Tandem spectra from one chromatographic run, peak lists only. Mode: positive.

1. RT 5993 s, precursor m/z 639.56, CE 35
188.84 ... 7
200.88 ... 5
203.23 ... 3
249.19 ... 8
253.01 ... 8
286.98 ... 4
305.12 ... 5
311.39 ... 5
321.43 ... 3
326.80 ... 4
369.45 ... 5
371.24 ... 38
373.42 ... 7
377.29 ... 4
387.38 ... 16
389.34 ... 100
406.31 ... 9
407.04 ... 50
425.51 ... 5
430.26 ... 6
446.23 ... 4
467.42 ... 6
523.40 ... 5
551.37 ... 6
553.24 ... 4
561.22 ... 4
565.46 ... 3
579.49 ... 4
593.65 ... 6
596.20 ... 4
603.23 ... 6
604.28 ... 5
609.50 ... 3
611.62 ... 42
621.46 ... 94
622.77 ... 3

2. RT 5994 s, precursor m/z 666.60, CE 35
247.25 ... 10
258.26 ... 10
296.17 ... 10
309.98 ... 11
310.62 ... 21
311.45 ... 16
390.14 ... 24
406.20 ... 15
455.82 ... 15
470.05 ... 9
480.48 ... 8
535.30 ... 9
537.36 ... 18
551.74 ... 18
577.33 ... 9
579.23 ... 10
583.42 ... 8
587.35 ... 11
590.91 ... 9
598.24 ... 13
599.54 ... 9
601.68 ... 21
605.44 ... 20
608.55 ... 12
610.07 ... 20
622.78 ... 9
623.69 ... 13
625.67 ... 11
627.82 ... 18
632.18 ... 18
633.42 ... 9
634.49 ... 10
637.31 ... 12
649.81 ... 24
650.60 ... 100
651.36 ... 29

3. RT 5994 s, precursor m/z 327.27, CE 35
116.81 ... 2
128.95 ... 1
130.98 ... 1
214.13 ... 2
228.09 ... 4
249.17 ... 2
250.28 ... 4
282.23 ... 100
300.31 ... 2
309.42 ... 5
310.27 ... 48

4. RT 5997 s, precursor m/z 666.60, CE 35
225.00 ... 7
281.07 ... 8
311.41 ... 11
345.49 ... 7
391.03 ... 9
397.20 ... 7
404.85 ... 9
413.29 ... 7
415.30 ... 10
417.40 ... 8
477.51 ... 7
481.37 ... 16
495.36 ... 7
519.23 ... 8
524.39 ... 17
533.24 ... 13
549.25 ... 9
552.82 ... 8
555.42 ... 6
563.50 ... 9
572.35 ... 14
577.25 ... 8
579.30 ... 28
580.76 ... 7
593.18 ... 25
597.01 ... 19
601.12 ... 13
607.58 ... 9
613.58 ... 8
621.29 ... 11
623.53 ... 15
626.36 ... 7
639.41 ... 23
649.38 ... 100
650.19 ... 15
662.32 ... 9

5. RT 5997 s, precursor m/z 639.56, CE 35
187.13 ... 3
188.99 ... 3
287.09 ... 6
299.07 ... 4
311.15 ... 6
319.26 ... 4
361.10 ... 3
369.37 ... 7
371.18 ... 31
373.43 ... 4
386.90 ... 6
387.52 ... 3
388.71 ... 5
389.38 ... 70
390.58 ... 7
397.19 ... 3
404.93 ... 4
406.87 ... 53
435.46 ... 3
443.22 ... 3
457.12 ... 3
467.39 ... 3
469.39 ... 2
490.81 ... 2
545.45 ... 3
552.68 ... 3
563.18 ... 4
576.18 ... 2
579.44 ... 9
593.42 ... 3
594.75 ... 3
604.28 ... 5
605.16 ... 3
611.60 ... 20
621.47 ... 100
622.62 ... 9

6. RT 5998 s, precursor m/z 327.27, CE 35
96.99 ... 1
116.63 ... 1
130.01 ... 1
130.95 ... 1
144.94 ... 2
227.91 ... 2
249.32 ... 2
250.14 ... 3
282.23 ... 100
297.21 ... 1
300.28 ... 2
310.21 ... 44

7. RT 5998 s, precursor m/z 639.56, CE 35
189.53 ... 3
247.19 ... 6
249.15 ... 3
250.30 ... 3
265.27 ... 10
279.04 ... 3
282.33 ... 100
333.54 ... 12
360.14 ... 3
369.36 ... 11
370.09 ... 3
371.33 ... 19
373.35 ... 3
387.19 ... 5
388.39 ... 10
389.32 ... 26
390.27 ... 28
394.47 ... 4
405.90 ... 4
406.81 ... 32
407.90 ... 19
451.25 ... 3
496.54 ... 3
520.52 ... 3
538.85 ... 5
573.24 ... 5
591.67 ... 5
594.14 ... 6
594.75 ... 93
605.14 ... 11
608.41 ... 3
611.51 ... 17
612.54 ... 12
621.49 ... 49
622.51 ... 49
623.44 ... 10

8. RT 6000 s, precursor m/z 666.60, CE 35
225.32 ... 7
267.19 ... 6
302.93 ... 9
309.13 ... 6
311.23 ... 15
319.30 ... 6
337.33 ... 8
373.46 ... 9
383.07 ... 7
389.38 ... 8
395.48 ... 9
406.96 ... 14
410.58 ... 7
415.82 ... 10
417.06 ... 22
417.82 ... 12
427.44 ... 9
428.43 ... 9
429.22 ... 8
432.79 ... 7
451.07 ... 6
533.42 ... 12
535.47 ... 18
547.28 ... 6
551.21 ... 7
559.24 ... 11
560.62 ... 6
602.16 ... 6
607.69 ... 17
617.55 ... 9
618.47 ... 6
621.31 ... 13
626.03 ... 9
633.33 ... 20
649.32 ... 100
650.36 ... 18

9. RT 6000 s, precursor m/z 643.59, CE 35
207.24 ... 4
208.10 ... 3
235.61 ... 3
283.98 ... 4
285.38 ... 5
308.79 ... 11
329.21 ... 4
335.37 ... 100
336.44 ... 30
337.50 ... 5
371.98 ... 7
381.46 ... 7
401.92 ... 3
407.71 ... 4
448.45 ... 4
451.23 ... 4
461.43 ... 3
490.11 ... 4
497.34 ... 3
534.52 ... 4
539.36 ... 10
548.59 ... 7
565.06 ... 3
567.11 ... 6
568.42 ... 3
580.38 ... 3
583.25 ... 8
585.70 ... 12
597.54 ... 6
598.34 ... 7
607.98 ... 8
609.29 ... 5
612.34 ... 3
625.47 ... 47
626.35 ... 6
643.78 ... 6

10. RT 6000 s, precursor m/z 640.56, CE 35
186.93 ... 3
189.06 ... 2
247.16 ... 6
249.15 ... 3
254.86 ... 3
265.27 ... 9
282.23 ... 99
310.48 ... 10
333.46 ... 5
335.32 ... 5
336.58 ... 3
369.28 ... 8
370.78 ... 2
371.40 ... 14
372.16 ... 2
374.28 ... 4
387.64 ... 4
388.74 ... 18
389.35 ... 13
390.29 ... 20
407.12 ... 15
408.10 ... 9
471.72 ... 3
477.46 ... 3
515.30 ... 3
556.19 ... 3
570.41 ... 2
576.30 ... 3
591.40 ... 3
594.62 ... 100
605.03 ... 5
611.51 ... 8
612.56 ... 8
621.67 ... 35
622.59 ... 38
623.22 ... 11

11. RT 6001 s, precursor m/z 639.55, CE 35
187.10 ... 6
189.25 ... 4
205.11 ... 4
232.96 ... 3
242.97 ... 3
289.32 ... 4
311.21 ... 3
331.36 ... 4
345.24 ... 5
369.45 ... 8
371.28 ... 16
373.17 ... 6
386.30 ... 4
387.15 ... 6
389.27 ... 83
391.10 ... 4
406.78 ... 36
455.27 ... 4
467.52 ... 5
509.20 ... 6
534.81 ... 4
550.92 ... 6
569.76 ... 3
572.60 ... 3
575.53 ... 3
579.43 ... 3
581.44 ... 3
595.47 ... 3
597.49 ... 8
603.47 ... 7
604.85 ... 4
605.46 ... 4
607.23 ... 4
611.54 ... 30
621.51 ... 100
622.81 ... 6

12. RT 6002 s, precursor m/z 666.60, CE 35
197.03 ... 18
255.12 ... 30
317.53 ... 18
361.00 ... 16
393.11 ... 18
442.55 ... 17
446.43 ... 55
459.26 ... 12
464.16 ... 14
475.03 ... 21
498.32 ... 12
520.69 ... 15
535.26 ... 12
536.33 ... 13
548.74 ... 15
560.39 ... 28
564.10 ... 13
566.68 ... 19
574.00 ... 25
576.43 ... 12
577.12 ... 16
578.43 ... 17
581.27 ... 17
583.06 ... 13
591.61 ... 18
606.12 ... 15
610.41 ... 64
617.42 ... 13
620.07 ... 20
628.42 ... 15
630.72 ... 80
631.72 ... 18
635.36 ... 17
648.19 ... 100
648.84 ... 96
649.57 ... 23

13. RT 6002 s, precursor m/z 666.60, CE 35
191.15 ... 12
209.04 ... 6
233.15 ... 17
237.23 ... 8
285.15 ... 6
296.97 ... 6
302.46 ... 6
306.92 ... 6
311.33 ... 12
375.53 ... 8
387.26 ... 9
389.35 ... 13
417.46 ... 6
428.88 ... 11
435.12 ... 7
445.20 ... 10
455.67 ... 7
457.65 ... 9
507.16 ... 7
525.48 ... 9
533.21 ... 8
551.35 ... 19
567.47 ... 14
576.79 ... 10
582.60 ... 6
593.33 ... 9
607.21 ... 15
609.12 ... 6
617.80 ... 13
621.65 ... 6
623.42 ... 25
633.49 ... 14
635.79 ... 22
649.29 ... 100
650.36 ... 7
663.14 ... 10

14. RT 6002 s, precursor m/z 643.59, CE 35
271.21 ... 5
282.39 ... 6
284.39 ... 6
295.05 ... 4
296.98 ... 5
308.24 ... 12
327.43 ... 5
333.30 ... 9
335.34 ... 100
336.27 ... 17
337.62 ... 11
359.16 ... 4
370.32 ... 6
371.26 ... 6
372.30 ... 12
431.13 ... 6
451.34 ... 6
497.48 ... 7
508.30 ... 7
511.78 ... 4
519.10 ... 8
527.53 ... 8
544.06 ... 6
554.13 ... 7
555.25 ... 7
563.68 ... 6
581.64 ... 8
585.30 ... 10
597.09 ... 7
597.81 ... 13
611.14 ... 7
612.42 ... 6
624.60 ... 5
625.24 ... 35
626.41 ... 6
643.49 ... 20

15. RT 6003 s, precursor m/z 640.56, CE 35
247.31 ... 9
265.42 ... 9
282.27 ... 80
283.29 ... 3
310.36 ... 5
333.42 ... 10
349.38 ... 3
359.44 ... 3
369.38 ... 3
371.32 ... 2
372.25 ... 11
387.04 ... 3
388.25 ... 4
389.25 ... 27
390.37 ... 15
406.86 ... 8
407.49 ... 4
408.12 ... 6
538.40 ... 2
543.46 ... 2
552.19 ... 3
554.08 ... 5
559.58 ... 3
565.92 ... 3
580.64 ... 4
582.66 ... 2
594.61 ... 100
595.22 ... 3
598.73 ... 3
605.34 ... 5
608.30 ... 2
611.57 ... 15
612.66 ... 12
621.54 ... 14
622.64 ... 45
623.68 ... 8

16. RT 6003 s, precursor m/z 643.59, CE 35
265.29 ... 9
275.11 ... 7
283.20 ... 11
324.62 ... 8
327.27 ... 21
335.32 ... 22
336.50 ... 49
337.42 ... 24
350.32 ... 9
355.06 ... 8
356.44 ... 12
397.13 ... 17
401.18 ... 8
409.50 ... 18
411.40 ... 9
418.95 ... 27
458.98 ... 12
495.44 ... 8
509.53 ... 12
522.93 ... 31
523.54 ... 18
541.52 ... 8
545.58 ... 9
555.03 ... 11
556.42 ... 12
559.07 ... 12
573.33 ... 7
598.13 ... 11
599.57 ... 9
600.75 ... 12
602.56 ... 10
607.85 ... 8
609.12 ... 8
625.43 ... 12
626.59 ... 100
627.48 ... 64

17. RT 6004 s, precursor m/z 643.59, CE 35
217.05 ... 4
254.09 ... 3
282.21 ... 4
283.22 ... 3
284.36 ... 4
308.70 ... 5
334.09 ... 8
335.44 ... 100
336.38 ... 24
355.06 ... 4
356.13 ... 4
369.42 ... 4
371.45 ... 5
391.40 ... 3
392.64 ... 5
393.29 ... 4
413.08 ... 4
442.99 ... 3
446.13 ... 4
457.40 ... 4
471.39 ... 8
483.50 ... 4
490.27 ... 5
527.11 ... 4
545.54 ... 6
555.10 ... 3
557.62 ... 4
569.48 ... 5
572.63 ... 4
583.59 ... 6
586.30 ... 3
597.77 ... 12
607.45 ... 9
625.02 ... 24
625.83 ... 19
643.77 ... 20

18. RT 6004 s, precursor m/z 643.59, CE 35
212.93 ... 5
221.16 ... 7
222.98 ... 14
237.14 ... 12
269.31 ... 6
301.19 ... 7
309.32 ... 9
335.43 ... 31
336.53 ... 65
337.34 ... 22
349.05 ... 8
363.44 ... 6
365.29 ... 9
381.36 ... 6
388.36 ... 8
428.16 ... 5
431.82 ... 8
456.07 ... 8
459.21 ... 15
505.45 ... 9
523.29 ... 54
541.68 ... 13
560.08 ... 9
570.40 ... 10
577.37 ... 8
585.67 ... 12
587.60 ... 6
592.97 ... 9
595.15 ... 26
597.76 ... 6
599.42 ... 5
608.91 ... 8
609.52 ... 11
620.74 ... 10
626.30 ... 65
627.12 ... 100

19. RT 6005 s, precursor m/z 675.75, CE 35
232.38 ... 9
297.06 ... 12
320.24 ... 15
350.29 ... 20
367.65 ... 22
386.38 ... 10
411.38 ... 11
413.40 ... 30
425.37 ... 22
442.49 ... 14
443.43 ... 13
458.66 ... 13
461.25 ... 10
464.55 ... 14
465.74 ... 17
467.01 ... 9
474.63 ... 11
483.46 ... 20
487.57 ... 25
502.58 ... 12
545.13 ... 10
561.55 ... 19
569.46 ... 22
587.68 ... 14
588.45 ... 12
598.14 ... 15
600.75 ... 19
601.57 ... 9
615.72 ... 43
626.37 ... 35
629.97 ... 21
630.95 ... 9
639.61 ... 29
657.55 ... 100
658.62 ... 17
675.69 ... 15

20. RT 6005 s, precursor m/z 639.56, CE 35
266.24 ... 5
282.19 ... 75
283.27 ... 47
287.33 ... 5
290.36 ... 5
310.21 ... 7
311.31 ... 4
315.53 ... 5
333.55 ... 22
335.48 ... 16
336.30 ... 5
359.37 ... 6
371.55 ... 7
372.39 ... 5
373.25 ... 6
375.36 ... 7
389.47 ... 10
390.43 ... 17
391.28 ... 28
405.40 ... 6
407.14 ... 7
471.27 ... 6
473.31 ... 4
493.16 ... 4
556.87 ... 5
563.85 ... 5
567.03 ... 6
581.52 ... 12
583.43 ... 5
594.48 ... 10
595.77 ... 100
605.77 ... 12
608.93 ... 5
612.59 ... 13
622.59 ... 38
623.56 ... 29

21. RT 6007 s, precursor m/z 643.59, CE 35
207.23 ... 8
265.14 ... 9
277.23 ... 10
295.21 ... 8
315.22 ... 7
321.80 ... 12
335.54 ... 57
336.37 ... 100
337.50 ... 29
367.24 ... 6
372.40 ... 8
373.17 ... 9
376.05 ... 6
411.02 ... 11
419.33 ... 19
423.58 ... 9
433.26 ... 5
459.32 ... 36
508.24 ... 8
522.91 ... 43
530.89 ... 8
535.33 ... 9
546.52 ... 6
577.13 ... 6
583.98 ... 6
590.58 ... 7
595.26 ... 9
601.00 ... 6
602.87 ... 7
603.53 ... 5
608.48 ... 20
609.71 ... 11
610.43 ... 9
626.38 ... 87
627.34 ... 71
643.88 ... 15

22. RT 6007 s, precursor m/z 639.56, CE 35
203.14 ... 5
265.22 ... 5
270.86 ... 5
282.21 ... 47
283.25 ... 41
327.27 ... 5
333.27 ... 20
335.47 ... 11
353.35 ... 5
370.36 ... 4
372.49 ... 6
373.43 ... 5
389.23 ... 4
390.32 ... 6
391.25 ... 4
397.22 ... 4
407.77 ... 6
408.87 ... 5
451.16 ... 5
461.05 ... 5
491.24 ... 5
493.39 ... 8
543.18 ... 4
553.21 ... 7
567.36 ... 12
574.26 ... 6
581.27 ... 6
595.57 ... 100
597.17 ... 5
610.42 ... 4
612.54 ... 6
613.49 ... 9
614.34 ... 4
622.35 ... 20
623.48 ... 40
624.48 ... 12

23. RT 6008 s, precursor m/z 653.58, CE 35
201.13 ... 6
204.88 ... 12
219.00 ... 5
229.10 ... 4
232.91 ... 8
265.27 ... 6
309.13 ... 4
313.15 ... 7
323.28 ... 6
327.39 ... 6
335.24 ... 5
341.44 ... 5
351.14 ... 5
355.26 ... 9
371.18 ... 6
373.33 ... 5
383.33 ... 42
389.35 ... 19
401.17 ... 14
403.43 ... 5
406.88 ... 8
419.16 ... 5
439.47 ... 5
443.46 ... 12
453.43 ... 9
455.56 ... 5
495.25 ... 7
551.37 ... 7
583.46 ... 9
607.40 ... 4
611.38 ... 6
617.62 ... 5
618.29 ... 9
619.20 ... 7
635.42 ... 100
636.25 ... 7

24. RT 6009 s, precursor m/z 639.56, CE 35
205.31 ... 9
247.30 ... 8
282.21 ... 63
283.35 ... 41
284.51 ... 4
333.42 ... 13
334.50 ... 7
335.24 ... 9
335.88 ... 7
341.33 ... 5
361.29 ... 4
373.38 ... 5
389.24 ... 10
390.31 ... 15
391.35 ... 12
393.33 ... 6
407.75 ... 11
409.12 ... 12
419.36 ... 12
427.34 ... 5
429.38 ... 8
439.79 ... 6
468.23 ... 4
567.32 ... 11
581.56 ... 7
583.46 ... 8
591.04 ... 5
592.26 ... 5
594.83 ... 20
595.67 ... 100
605.80 ... 13
612.54 ... 6
613.55 ... 8
622.47 ... 43
623.40 ... 73
624.16 ... 6

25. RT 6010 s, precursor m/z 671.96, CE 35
222.12 ... 9
265.14 ... 11
269.43 ... 5
294.96 ... 7
306.39 ... 6
308.34 ... 6
324.39 ... 6
325.14 ... 5
339.03 ... 5
351.42 ... 7
353.28 ... 5
363.18 ... 6
375.05 ... 6
387.59 ... 6
417.46 ... 12
421.58 ... 5
433.56 ... 9
461.42 ... 6
485.39 ... 8
511.49 ... 9
567.21 ... 12
569.53 ... 6
582.77 ... 6
597.30 ... 11
599.54 ... 9
601.23 ... 5
611.34 ... 17
625.60 ... 11
627.92 ... 5
635.80 ... 24
638.42 ... 6
639.57 ... 7
640.90 ... 5
653.44 ... 100
654.93 ... 25
655.61 ... 7

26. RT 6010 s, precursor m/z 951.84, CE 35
377.34 ... 6
430.97 ... 27
447.07 ... 17
449.12 ... 5
475.56 ... 7
497.41 ... 4
501.31 ... 5
503.22 ... 4
515.47 ... 6
576.54 ... 4
577.26 ... 4
621.33 ... 5
667.27 ... 7
684.94 ... 5
697.73 ... 31
701.40 ... 34
705.42 ... 4
721.32 ... 4
725.65 ... 8
732.49 ... 5
741.27 ... 4
745.83 ... 8
747.38 ... 6
763.47 ... 4
789.50 ... 7
819.67 ... 4
862.97 ... 6
865.37 ... 7
883.43 ... 10
887.99 ... 6
894.07 ... 4
915.74 ... 4
932.90 ... 6
933.81 ... 14
935.78 ... 100
951.90 ... 11

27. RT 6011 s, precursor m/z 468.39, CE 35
172.14 ... 1
187.19 ... 1
271.17 ... 3
283.28 ... 2
301.04 ... 2
310.29 ... 1
325.09 ... 1
335.61 ... 2
381.38 ... 2
407.27 ... 1
409.03 ... 2
411.29 ... 2
414.04 ... 1
422.30 ... 2
451.25 ... 100

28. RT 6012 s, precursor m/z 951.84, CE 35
377.13 ... 2
417.57 ... 2
431.11 ... 11
433.06 ... 7
445.23 ... 2
447.08 ... 1
449.47 ... 3
463.47 ... 2
467.46 ... 3
471.68 ... 2
515.50 ... 3
544.39 ... 2
562.78 ... 2
589.52 ... 3
639.43 ... 3
646.07 ... 2
665.25 ... 4
683.28 ... 4
687.05 ... 2
697.61 ... 11
701.52 ... 17
711.81 ... 7
761.28 ... 2
763.52 ... 2
793.40 ... 3
802.70 ... 2
805.80 ... 2
821.35 ... 4
851.78 ... 3
877.42 ... 2
879.22 ... 5
911.32 ... 3
923.91 ... 2
933.67 ... 5
935.79 ... 100
951.99 ... 6

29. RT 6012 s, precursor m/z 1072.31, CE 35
311.12 ... 27
347.13 ... 21
373.16 ... 46
411.20 ... 8
501.05 ... 18
502.96 ... 14
569.52 ... 18
593.68 ... 32
621.53 ... 21
635.20 ... 18
641.02 ... 14
659.57 ... 24
663.15 ... 26
686.73 ... 15
707.48 ... 43
759.71 ... 17
775.25 ... 40
799.74 ... 21
811.50 ... 13
817.74 ... 47
828.48 ... 12
847.10 ... 9
879.75 ... 15
917.28 ... 24
925.92 ... 56
940.96 ... 33
951.88 ... 9
979.99 ... 28
986.57 ... 59
1008.70 ... 17
1009.67 ... 14
1011.62 ... 25
1028.12 ... 9
1053.53 ... 100
1054.61 ... 14
1055.40 ... 14

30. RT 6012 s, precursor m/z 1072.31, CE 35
355.01 ... 8
389.37 ... 14
419.27 ... 7
473.15 ... 31
475.62 ... 18
511.48 ... 21
526.55 ... 15
553.43 ... 15
593.25 ... 13
612.32 ... 8
625.71 ... 39
657.53 ... 15
661.47 ... 26
676.43 ... 11
687.41 ... 37
699.00 ... 100
721.63 ... 20
730.57 ... 30
775.64 ... 24
871.49 ... 11
894.24 ... 38
896.72 ... 19
911.12 ... 59
942.69 ... 27
961.11 ... 17
966.42 ... 35
983.67 ... 35
999.80 ... 66
1012.78 ... 51
1015.96 ... 45
1041.84 ... 30
1055.65 ... 30
1056.86 ... 18

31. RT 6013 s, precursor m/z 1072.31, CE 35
403.11 ... 24
425.49 ... 41
430.98 ... 27
487.43 ... 60
509.13 ... 27
511.69 ... 21
596.73 ... 42
607.23 ... 35
646.55 ... 30
649.40 ... 32
657.87 ... 21
695.41 ... 50
727.33 ... 33
748.16 ... 55
760.93 ... 37
777.84 ... 25
787.69 ... 45
864.82 ... 34
873.69 ... 30
921.91 ... 29
927.45 ... 87
949.12 ... 45
955.67 ... 29
970.66 ... 36
983.20 ... 51
985.95 ... 50
988.84 ... 34
999.54 ... 46
1005.32 ... 28
1013.63 ... 69
1016.05 ... 59
1024.32 ... 43
1037.37 ... 47
1039.55 ... 43
1055.35 ... 100
1056.40 ... 34

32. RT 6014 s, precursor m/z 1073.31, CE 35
316.21 ... 17
493.08 ... 84
496.46 ... 69
503.48 ... 25
548.32 ... 20
567.55 ... 26
569.50 ... 25
571.14 ... 100
601.21 ... 34
609.29 ... 31
650.82 ... 21
683.48 ... 46
727.35 ... 24
741.59 ... 91
756.20 ... 26
756.85 ... 18
768.81 ... 30
784.47 ... 87
787.41 ... 39
793.41 ... 47
799.70 ... 17
813.86 ... 26
902.97 ... 36
913.51 ... 42
920.59 ... 25
966.40 ... 88
969.61 ... 23
974.07 ... 37
986.93 ... 46
1012.93 ... 42
1025.87 ... 61
1028.58 ... 28
1037.24 ... 32
1054.81 ... 47
1055.82 ... 92
1056.61 ... 42

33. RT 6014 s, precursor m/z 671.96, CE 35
255.10 ... 7
312.57 ... 7
339.42 ... 6
375.09 ... 8
379.32 ... 15
388.98 ... 12
407.26 ... 6
419.23 ... 7
420.09 ... 10
455.05 ... 6
463.49 ... 9
485.49 ... 8
497.27 ... 6
509.92 ... 6
525.21 ... 7
567.18 ... 21
573.55 ... 6
579.18 ... 6
599.68 ... 8
611.42 ... 25
612.65 ... 6
613.50 ... 8
615.52 ... 7
618.32 ... 9
618.95 ... 11
625.55 ... 19
626.22 ... 10
628.41 ... 12
635.74 ... 12
639.43 ... 8
643.33 ... 6
653.33 ... 100
654.31 ... 14
655.33 ... 20
662.24 ... 6
663.49 ... 9

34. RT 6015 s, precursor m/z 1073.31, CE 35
307.18 ... 22
343.49 ... 26
367.38 ... 24
381.27 ... 44
389.40 ... 28
401.50 ... 28
457.04 ... 43
463.37 ... 49
465.69 ... 21
468.15 ... 24
508.51 ... 72
539.36 ... 24
587.30 ... 98
599.36 ... 46
639.76 ... 30
665.06 ... 31
741.79 ... 32
749.56 ... 24
775.74 ... 27
776.54 ... 36
779.40 ... 57
824.05 ... 45
867.33 ... 28
878.00 ... 67
888.03 ... 34
915.73 ... 33
959.81 ... 23
969.61 ... 25
976.85 ... 60
978.58 ... 78
985.38 ... 31
1004.79 ... 33
1005.94 ... 44
1013.78 ... 100
1055.59 ... 42
1056.42 ... 33

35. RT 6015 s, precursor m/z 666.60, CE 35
271.17 ... 20
274.83 ... 11
280.30 ... 13
280.95 ... 14
311.02 ... 11
338.26 ... 12
389.44 ... 15
395.36 ... 11
407.18 ... 15
417.32 ... 10
430.02 ... 10
431.34 ... 10
434.92 ... 10
436.06 ... 17
447.63 ... 13
479.31 ... 20
530.49 ... 11
531.42 ... 13
533.67 ... 20
538.27 ... 15
581.38 ... 12
586.86 ... 11
587.50 ... 14
598.41 ... 14
605.27 ... 19
608.33 ... 15
614.50 ... 12
618.92 ... 14
619.60 ... 15
622.73 ... 15
632.59 ... 28
633.37 ... 20
637.12 ... 13
640.52 ... 24
650.36 ... 100
650.97 ... 63

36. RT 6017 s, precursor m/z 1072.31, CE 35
353.54 ... 21
391.16 ... 17
445.35 ... 26
497.28 ... 18
506.67 ... 73
553.08 ... 57
560.48 ... 16
568.44 ... 11
597.19 ... 33
631.27 ... 22
639.85 ... 10
649.51 ... 35
661.05 ... 25
725.20 ... 53
731.46 ... 38
757.83 ... 27
768.18 ... 40
787.29 ... 31
803.95 ... 25
807.75 ... 24
821.23 ... 12
823.76 ... 20
884.56 ... 22
917.59 ... 8
926.33 ... 21
964.03 ... 19
967.23 ... 13
969.76 ... 11
985.70 ... 9
1001.77 ... 19
1014.31 ... 21
1015.77 ... 11
1028.01 ... 29
1038.68 ... 11
1041.35 ... 15
1055.99 ... 100

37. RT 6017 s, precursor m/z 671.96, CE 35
251.01 ... 6
287.91 ... 5
295.23 ... 5
327.41 ... 6
364.98 ... 5
392.12 ... 7
411.41 ... 10
423.35 ... 6
425.13 ... 5
430.07 ... 5
463.37 ... 11
469.58 ... 6
481.18 ... 5
499.46 ... 7
523.37 ... 6
527.49 ... 7
541.40 ... 5
567.39 ... 10
572.65 ... 6
582.39 ... 5
596.21 ... 7
612.31 ... 10
614.46 ... 5
622.50 ... 13
625.58 ... 15
635.76 ... 14
636.47 ... 7
637.76 ... 14
639.51 ... 7
643.60 ... 5
644.64 ... 7
653.48 ... 100
654.37 ... 10
655.43 ... 29
662.47 ... 4
671.60 ... 15

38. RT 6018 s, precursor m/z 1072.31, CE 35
329.31 ... 41
497.45 ... 12
515.33 ... 12
530.52 ... 39
540.64 ... 38
544.29 ... 10
546.45 ... 19
568.24 ... 6
591.47 ... 23
592.38 ... 22
611.53 ... 61
623.58 ... 27
659.57 ... 29
672.84 ... 23
709.74 ... 6
754.57 ... 13
765.59 ... 24
782.38 ... 18
791.93 ... 69
836.42 ... 18
841.75 ... 11
845.74 ... 8
857.87 ... 9
889.33 ... 5
950.67 ... 25
969.24 ... 4
970.83 ... 16
982.70 ... 45
1011.00 ... 26
1012.43 ... 38
1037.49 ... 12
1040.26 ... 100
1054.59 ... 17

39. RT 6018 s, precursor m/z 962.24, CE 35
295.20 ... 59
309.08 ... 100
383.24 ... 46
389.73 ... 53
393.43 ... 51
469.43 ... 40
509.57 ... 37
514.43 ... 45
551.35 ... 47
565.58 ... 68
581.72 ... 55
597.49 ... 41
608.46 ... 47
625.58 ... 46
641.53 ... 51
655.18 ... 43
705.42 ... 52
707.94 ... 39
709.64 ... 70
717.75 ... 59
739.43 ... 42
741.50 ... 42
743.41 ... 41
748.04 ... 43
755.57 ... 71
793.50 ... 55
801.33 ... 47
873.55 ... 100
887.67 ... 43
903.56 ... 47
919.01 ... 78
927.10 ... 78
927.93 ... 37
943.88 ... 95
944.83 ... 42
945.88 ... 49

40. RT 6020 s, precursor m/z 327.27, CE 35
111.04 ... 1
116.92 ... 1
130.00 ... 1
130.94 ... 1
142.08 ... 1
155.97 ... 1
213.98 ... 1
228.16 ... 3
242.29 ... 2
249.42 ... 3
250.24 ... 6
282.22 ... 100
291.62 ... 1
292.24 ... 2
296.97 ... 2
300.37 ... 2
309.49 ... 8
310.23 ... 53
311.12 ... 2
318.59 ... 1

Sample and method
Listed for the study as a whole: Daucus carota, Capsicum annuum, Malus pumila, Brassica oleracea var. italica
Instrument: LTQ-FT (Thermo Fisher Scientific)
Sample: organism: Fragaria x ananassa; isolate: KDRI2022_SE62_KP015; tissue: fruit
Project: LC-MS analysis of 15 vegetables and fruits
